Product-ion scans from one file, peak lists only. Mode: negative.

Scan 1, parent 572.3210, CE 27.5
61.9883 999
96.9695 15
97.0659 10
99.9261 30
115.9208 36
116.9284 10
125.0974 26
187.0979 15
487.3442 181
488.3471 81
501.3402 26
572.3203 632

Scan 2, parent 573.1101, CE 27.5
60.9931 134
71.0137 29
88.9881 694
107.0140 24
123.0094 28
125.0247 244
136.9884 26
137.0247 25
139.0038 65
140.0120 72
151.0045 31
153.0198 43
154.0276 36
168.0061 80
169.0143 295
169.0505 26
297.0635 39
313.0563 64
351.2182 29
367.0100 25
483.1145 999
484.1191 69

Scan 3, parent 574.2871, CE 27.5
61.9883 999
69.0210 23
181.0870 14
339.1453 18

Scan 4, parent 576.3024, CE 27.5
61.9883 999
80.9651 41

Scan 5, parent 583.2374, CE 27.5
59.0137 15
61.9882 28
78.9592 19
88.9878 13
96.9698 19
99.9259 496
100.9262 13
100.9335 12
113.9265 13
115.9209 492
116.9209 18
116.9286 136
125.0974 14
437.3085 29
439.3222 15
483.3096 33
485.3264 62
501.3211 11
553.2272 21
565.2271 14
568.2121 26
583.2373 999

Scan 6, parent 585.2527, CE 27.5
61.9882 15
78.9590 22
96.9696 35
99.0091 9
99.9259 577
100.9260 23
100.9340 22
111.0453 10
115.9209 325
116.9287 93
125.0977 10
181.0874 13
281.1390 10
349.1313 14
485.3278 27
487.3424 18
540.2582 11
541.2531 8
555.2410 23
567.2437 15
570.2301 15
585.2529 999

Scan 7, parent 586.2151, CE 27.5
61.9884 999
125.0243 18
137.0248 10
169.0147 13

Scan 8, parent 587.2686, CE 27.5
59.0138 40
61.9883 29
99.9260 371
100.9266 12
100.9339 21
111.0455 11
115.9209 465
116.9209 15
116.9289 52
181.0872 38
183.0663 14
195.0666 15
209.0816 15
225.0774 23
397.3119 18
467.3180 15
487.3421 42
489.3544 24
513.2350 11
569.2605 50
573.2543 11
587.2692 999

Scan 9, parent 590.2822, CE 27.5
61.9883 999
78.9592 14
99.0091 10

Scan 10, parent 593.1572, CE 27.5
60.9931 141
88.9881 999
125.0247 15

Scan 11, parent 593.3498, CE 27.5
61.9884 47
96.9601 96
111.0452 27
115.9208 12
116.9289 12
117.0348 202
119.0503 53
121.0299 24
145.0297 719
146.0336 21
151.0766 20
163.0404 31
179.1081 12
181.0868 16
195.0667 90
207.0675 13
209.0818 12
223.0974 46
235.0988 44
357.2061 14
429.3020 20
593.3500 999

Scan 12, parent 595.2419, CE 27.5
96.9600 20
109.0297 13
120.0219 10
121.0297 999
122.0329 19
125.0245 81
126.0278 16
137.0246 20
161.0243 13
165.0195 11
169.0143 12
177.0194 13
209.0457 820
210.0489 25
247.0261 16
299.9908 11
300.9993 52
302.0014 14
305.0657 14
306.0715 13
307.0731 14
425.0800 18

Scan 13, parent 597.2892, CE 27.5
61.9883 14
69.9132 16
99.9259 435
100.9262 11
100.9338 51
115.9209 999
116.9210 28
116.9288 34
579.2773 11
597.2892 804

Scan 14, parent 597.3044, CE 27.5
60.9930 29
61.9882 28
78.9591 23
88.9881 218
96.9602 20
161.0249 28
260.0479 15
427.2470 34
437.3065 30
439.3223 241
440.3267 31
441.3366 46
477.2967 30
485.3284 111
486.3323 22
507.3097 999
508.3119 128
521.2902 29
523.3047 21
525.3198 22
569.3133 25
597.3045 233

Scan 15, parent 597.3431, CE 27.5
69.0915 34
109.0659 15
111.0452 19
113.0973 42
138.0322 13
165.0192 25
166.0273 75
181.0872 229
207.0660 30
208.0741 299
209.0788 17
219.0669 14
247.0975 105
359.1839 11
360.1914 18
361.2021 999
362.2061 67
415.2491 214
416.2526 19

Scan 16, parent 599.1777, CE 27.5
59.0138 184
61.9884 126
71.0138 193
107.0139 166
109.0297 135
123.0090 393
124.0167 471
125.0247 621
134.0375 104
139.0039 105
139.0401 114
151.0039 309
169.0144 769
223.0246 91
255.0665 230
256.0745 162
271.0986 136
283.0448 132
315.0877 314
343.0676 101
459.1291 104
599.1691 999

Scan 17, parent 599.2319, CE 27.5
61.9882 56
64.9428 19
78.9588 19
88.9876 20
96.9600 21
99.9259 216
115.9209 216
116.9287 142
150.0320 67
165.0197 41
165.0555 66
180.0426 85
193.0869 22
195.0665 146
351.3297 19
451.2846 30
499.3134 24
501.3184 24
551.2132 31
581.2202 36
595.1984 47
599.2314 999

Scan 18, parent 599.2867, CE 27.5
59.0138 15
61.9884 20
69.9430 26
88.9886 12
96.9603 12
99.9260 65
109.0295 12
115.9208 70
116.9289 47
137.0245 437
152.0479 62
167.0717 28
181.0508 282
184.0382 16
196.0742 655
197.0799 53
211.0977 999
212.1008 51
405.1914 80
406.1973 13
439.3217 12
527.2916 33

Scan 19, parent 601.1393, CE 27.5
78.9591 584
96.9697 999
503.1644 16
601.1395 36

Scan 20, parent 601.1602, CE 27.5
79.9574 80
96.9602 999
125.0243 15
476.1692 11
539.2126 65
601.1605 512

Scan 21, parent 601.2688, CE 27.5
61.9881 93
71.0141 24
96.9692 21
99.9259 588
100.9336 34
115.9208 712
116.9287 999
117.9289 44
125.0970 58
171.1029 34
255.0343 35
269.9134 27
270.0198 25
287.0246 29
411.1479 48
425.1287 32
539.2936 61
565.2484 35
579.2277 285
580.2291 39
601.2662 678

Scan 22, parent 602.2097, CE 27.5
59.0137 29
61.9884 76
71.0138 25
79.9575 34
95.0141 18
96.9602 412
98.9559 25
101.0248 19
107.0140 29
123.0090 121
125.0246 183
136.9885 19
137.0246 25
139.0040 37
140.0117 25
151.0037 86
165.0201 21
168.0064 44
169.0143 239
313.0565 28
539.2139 999
540.2164 120

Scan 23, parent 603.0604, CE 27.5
99.9259 108
116.9287 999
117.9288 38

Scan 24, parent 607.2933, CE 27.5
68.9757 48
68.9799 30
97.0303 15
111.0455 17
113.0972 36
138.0322 17
165.0199 34
165.0921 21
166.0272 114
181.0872 315
207.0661 27
208.0742 464
209.0817 190
219.0660 29
247.0979 117
262.1187 16
263.1297 13
327.1575 13
371.1501 999
372.1536 108
425.1971 170
426.1997 22

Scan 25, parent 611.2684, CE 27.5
61.9882 14
99.9259 52
100.9339 31
115.9209 999
116.9209 37
116.9287 99
125.0974 11
132.9235 13
511.3434 12
611.2684 299

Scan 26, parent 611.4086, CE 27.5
83.0213 829
140.8931 879
236.0466 814
326.0197 999

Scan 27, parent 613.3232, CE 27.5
59.0138 539
71.0139 61
89.0245 37
108.0218 150
109.0297 79
123.0453 182
139.1130 231
152.0117 138
153.0559 120
163.1128 38
181.1238 84
183.1026 337
225.1129 127
243.1235 56
255.0657 62
256.0735 46
271.0981 61
315.0884 137
459.1300 104
569.1688 61
595.3096 40
613.3192 999

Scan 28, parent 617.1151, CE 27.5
107.0140 239
123.0089 103
123.0455 78
125.0246 999
149.0245 123
150.0324 74
151.0040 227
151.0402 438
169.0145 626
175.0402 104
177.0195 449
194.9937 177
217.0506 188
241.0520 86
259.0610 148
284.0326 127
285.0403 419
313.0577 317
465.1051 130
491.0835 605
599.1052 373
617.1107 695

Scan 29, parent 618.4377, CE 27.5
107.0573 849
161.0246 999
193.8419 821
430.8867 922

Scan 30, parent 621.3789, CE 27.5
69.0801 66
121.0296 50
133.0297 218
134.0380 60
135.0455 86
137.0246 67
139.0409 17
145.0293 15
161.0246 601
162.0273 29
178.0270 37
179.0351 42
301.1447 15
437.2679 14
451.2823 18
455.3536 15
505.2964 99
519.3057 16
547.3430 372
548.3436 33
577.3895 18
621.3871 999

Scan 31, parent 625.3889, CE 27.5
88.9882 525
103.9003 503
156.0583 516
389.1983 630
589.3887 999

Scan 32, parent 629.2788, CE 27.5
61.9883 37
99.9259 117
100.9336 39
115.9209 999
116.9209 40
116.9288 37
132.9234 10
157.0145 16
529.3517 19
531.3604 11
569.2570 13
629.2775 449

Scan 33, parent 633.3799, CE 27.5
59.0138 29
61.9884 159
86.9411 24
93.0344 25
116.9286 61
117.0349 310
119.0502 85
133.0298 116
134.0378 31
135.0453 62
145.0297 927
146.0334 68
160.8419 55
161.0248 339
162.8395 58
163.0404 57
179.0341 45
323.1691 25
395.1434 25
553.6091 27
589.3806 104
633.3762 999

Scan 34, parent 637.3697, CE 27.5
78.9592 245
85.0678 24
117.0349 179
119.0500 63
121.0294 35
133.0300 28
145.0297 438
152.9853 26
152.9959 137
161.0247 68
209.1179 81
255.2323 177
267.8826 24
391.2239 33
409.2340 36
423.1543 23
423.3127 22
557.3997 365
558.4030 47
601.3904 999
602.3956 140
619.3592 87

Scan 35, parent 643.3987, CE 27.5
61.9882 403
78.9591 450
99.9258 417
116.9285 509
120.0548 275
125.0613 456
131.8885 216
150.8578 250
152.9963 242
165.8535 273
181.0864 302
251.2992 224
272.7857 253
349.8481 260
363.1225 269
407.2079 434
415.9178 265
643.3928 999

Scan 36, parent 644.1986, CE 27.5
61.9883 999
137.0247 29
299.9903 15
300.9948 12
315.0151 10

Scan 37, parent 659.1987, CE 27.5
59.0139 70
61.9884 46
71.0137 27
125.0243 29
137.0244 51
183.1026 27
191.0349 38
209.1183 69
269.9806 284
285.0043 166
297.9756 576
298.9785 47
312.9992 999
314.0039 77
315.0883 30
328.0225 575
329.0268 49
415.3224 28
459.3120 183
460.3152 44
644.1690 46
659.1984 933

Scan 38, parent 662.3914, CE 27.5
57.0344 10
59.0136 14
61.9881 15
101.0247 10
133.0297 11
161.0248 39
191.0347 10
413.3434 15
457.3327 999
458.3362 151
501.3221 42
619.3689 34
662.3879 26

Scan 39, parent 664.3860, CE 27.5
61.9883 999
161.0249 22
601.3903 83
602.4014 15

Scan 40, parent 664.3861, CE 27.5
61.9883 999
161.0249 24
601.3910 81

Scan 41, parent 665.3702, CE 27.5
113.0974 124
166.0274 25
181.0872 892
182.0906 46
203.1439 18
208.0743 98
224.0681 24
247.0975 206
275.0929 164
290.1161 22
301.1437 27
315.1241 68
329.1369 25
345.1709 105
359.1860 71
385.2763 25
429.2212 999
429.2676 166
430.2245 124
483.2668 153
484.2696 27
665.3697 755

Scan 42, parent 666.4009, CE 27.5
61.9884 999
161.0243 31
603.4061 57
604.4080 21

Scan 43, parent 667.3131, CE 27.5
53.8919 53
57.9444 62
63.8897 60
70.9682 82
82.9709 62
137.0253 56
151.0403 72
165.0920 82
175.1707 67
190.9614 60
195.0666 185
207.0668 676
209.0822 248
221.0826 999
223.0986 86
235.0979 430
253.2181 62
317.9371 69
417.1573 125
431.1698 595
667.3128 160

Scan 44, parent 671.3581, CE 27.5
59.0141 34
61.9885 56
71.0141 25
89.0249 17
101.0251 19
108.0219 162
109.0296 107
116.9290 16
123.0090 16
123.0457 31
125.0246 17
152.0116 191
153.0196 81
153.0567 27
197.0230 34
209.1182 48
225.1136 39
373.2593 57
389.2550 47
473.3274 999
474.3318 169
635.1989 18

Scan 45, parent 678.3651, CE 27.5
61.9883 999
161.0246 10
615.3614 10
678.3668 25

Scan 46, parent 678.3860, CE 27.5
59.0137 30
69.0511 51
71.0138 11
101.0246 13
169.0147 15
361.1201 33
473.3271 999
474.3305 167
678.3792 26

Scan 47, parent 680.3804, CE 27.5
61.9883 999
161.0251 15
617.3842 72
618.3859 21

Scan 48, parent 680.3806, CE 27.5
61.9883 999

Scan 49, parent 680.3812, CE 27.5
61.9883 999
62.9725 20
96.9602 19
617.3799 35

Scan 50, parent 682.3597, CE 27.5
61.9883 999
161.0249 17
619.3644 62
620.3690 19

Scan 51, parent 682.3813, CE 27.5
61.9883 999
485.3274 35
647.3804 26

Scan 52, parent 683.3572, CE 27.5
59.0136 13
61.9883 13
125.0245 13
191.0350 29
197.0218 46
391.3004 22
401.2810 10
409.3119 113
410.3158 17
421.3109 34
439.3220 144
440.3260 27
441.3387 17
455.3179 20
473.3274 999
474.3311 161
517.3185 59
683.3587 77

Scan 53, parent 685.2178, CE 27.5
60.9754 19
63.9624 332
69.0558 58
72.9931 240
73.9832 101
74.9910 961
75.9943 15
96.9602 11
117.9732 171
125.0245 23
135.0458 19
135.9837 511
136.0490 11
136.9916 999
137.9948 17
340.0961 15
355.1195 22
370.1416 16
403.1762 125
403.2267 14
404.1814 16

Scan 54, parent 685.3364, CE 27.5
59.0138 25
61.9884 20
71.0139 20
73.0296 40
85.0294 15
97.0291 10
108.0218 23
109.0296 17
123.0450 13
125.0245 19
152.0117 20
153.0195 10
169.0139 10
360.1139 16
373.2593 17
425.3061 12
487.3062 999
488.3100 179
649.3558 32
685.3311 90

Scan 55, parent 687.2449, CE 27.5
61.9883 76
78.9588 50
153.8306 42
273.0702 47
302.0611 51
303.0930 173
419.1223 533
687.2438 999

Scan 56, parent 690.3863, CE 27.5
59.0137 12
61.9883 36
71.0136 10
84.0091 28
89.0249 15
125.0245 17
204.0508 14
210.8519 10
305.0629 14
433.9371 12
471.3096 19
485.3275 999
486.3306 183
487.3405 35
532.5446 12
550.6900 12
647.3790 15
690.3840 26

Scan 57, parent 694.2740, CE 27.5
61.9883 126
69.9349 57
78.9592 172
116.9291 61
152.9962 144
205.1592 299
255.2325 62
279.2323 161
312.0615 59
382.1631 128
396.0233 63
415.2255 161
426.1518 999
427.1533 122
446.1857 62
694.2733 533

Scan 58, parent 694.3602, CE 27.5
61.9883 999
161.0251 11
631.3628 43

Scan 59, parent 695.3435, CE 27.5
95.0502 31
111.0452 67
151.0766 114
165.0921 85
179.0716 62
181.0869 67
193.0870 35
195.0662 350
203.1081 31
205.1230 77
209.0819 315
219.1395 39
221.0821 34
235.0974 36
249.1133 999
250.1166 88
263.1290 834
264.1333 68
303.1588 51
431.2050 48
459.2033 113
695.3429 147

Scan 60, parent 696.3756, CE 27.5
61.9883 999
161.0247 13
633.3779 39

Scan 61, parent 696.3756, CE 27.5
61.9884 999
133.0297 55
135.0457 12
161.0247 169
589.3908 93
590.3946 20
633.3805 318
634.3839 70

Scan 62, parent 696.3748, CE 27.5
61.9883 999
161.0247 19
633.3804 34

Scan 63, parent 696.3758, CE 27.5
61.9884 999
161.0248 23
633.3799 72
634.3793 14

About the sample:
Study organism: Callistemon rigidus
Mass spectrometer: Q Exactive
Title: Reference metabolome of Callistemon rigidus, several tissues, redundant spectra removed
